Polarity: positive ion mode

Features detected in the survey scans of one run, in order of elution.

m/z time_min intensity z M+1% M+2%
285.163 6.98 2.6e1 - - -
285.156 7.00 2.8e1 - - -
128.955 7.01 5.5e1 - - -
141.961 7.02 4.7e1 - - -
557.130 7.02 4.5e1 - - -
102.022 7.02 1.8e1 - - -
599.263 7.04 4.2e1 - - -
186.956 7.04 3.8e1 - - -
158.003 7.04 3.6e1 - - -
804.694 7.04 1.3e1 - - -
159.965 7.07 1.3e1 - - -
714.003 7.08 2.5e1 - - -
169.982 7.08 1.7e1 - - -
158.008 7.09 2.9e1 - - -
111.991 7.10 1.8e1 - - -
708.316 7.12 3.3e1 - - -
110.019 7.12 1.4e1 - - -
307.075 7.13 5.4e1 - - -
269.168 7.13 1.6e1 - - -
680.400 7.14 2.9e1 - - -
368.164 7.15 1.6e1 - - -
328.239 7.15 1.5e1 - - -
764.237 7.16 2.1e1 - - -
695.363 7.16 1.6e1 - - -
367.171 7.17 5.6e1 - - -
115.969 7.17 1.6e1 - - -
374.272 7.18 4.5e1 - - -
133.107 7.18 2.9e1 - - -
167.142 7.18 2.4e1 - - -
171.104 7.18 1.7e1 - - -
177.128 7.19 6.2e1 - - -
360.258 7.19 5.3e1 1 29 -
311.211 7.19 5.3e1 - - -
385.133 7.20 6.7e1 1 29 -
505.318 7.20 6.2e1 - - -
159.118 7.20 4.8e1 - - -
487.316 7.20 3.5e1 1 46 -
603.377 7.20 3.4e1 - - -
692.314 7.20 3.0e1 - - -
135.122 7.20 2.6e1 - - -
213.147 7.20 5.3e1 - - -
235.163 7.20 4.9e1 - - -
346.246 7.20 4.1e1 - - -
717.319 7.20 2.1e1 - - -
107.088 7.21 1.3e1 - - -
111.987 7.24 1.5e1 - - -
139.993 7.24 1.4e1 - - -
141.959 7.26 3.7e1 - - -
529.116 7.26 2.3e1 - - -
100.513 7.26 1.4e1 - - -
158.006 7.26 2.7e1 - - -
549.088 7.29 2.1e1 - - -
102.020 7.29 1.7e1 - - -
128.953 7.31 5.3e1 - - -
186.955 7.31 3.7e1 - - -
156.969 7.31 1.4e1 - - -
100.515 7.33 1.9e1 - - -
110.023 7.34 2.3e1 - - -
169.979 7.35 1.6e1 - - -
159.964 7.36 1.6e1 - - -
171.991 7.37 1.4e1 - - -
113.969 7.38 6.2e1 - - -
114.974 7.40 1.7e1 - - -
154.992 7.41 1.4e1 - - -
158.003 7.42 3.5e1 - - -
141.963 7.42 4.6e1 - - -
226.180 7.42 3.1e1 - - -
186.953 7.44 3.9e1 - - -
100.515 7.46 1.5e1 - - -
112.020 7.47 3.6e1 - - -
323.070 7.48 4.9e1 - - -
269.166 7.48 1.8e1 - - -
324.080 7.51 1.5e1 - - -
596.260 7.53 1.5e1 - - -
259.194 7.53 2.2e1 - - -
267.064 7.54 3.0e1 - - -
151.113 7.54 2.2e1 - - -
607.407 7.54 1.5e1 - - -
125.104 7.54 1.4e1 - - -
712.352 7.55 2.7e1 1 70 -
123.120 7.55 2.1e1 - - -
617.257 7.55 2.0e1 - - -
348.257 7.56 4.6e1 - - -
510.146 7.57 2.3e1 - - -
324.071 7.57 2.0e1 - - -
995.360 7.57 1.5e1 - - -
614.271 7.58 3.3e1 - - -
269.170 7.58 2.0e1 - - -
183.139 7.58 1.8e1 - - -
308.075 7.59 1.7e1 - - -
996.383 7.59 1.6e1 - - -
308.088 7.59 2.0e1 - - -
154.996 7.59 1.8e1 - - -
259.202 7.60 1.8e1 - - -
377.285 7.60 1.3e1 - - -
112.018 7.61 2.1e1 - - -
369.185 7.62 4.7e1 - - -
171.100 7.62 2.2e1 - - -
388.155 7.62 1.5e1 - - -
601.283 7.63 5.8e1 - - -
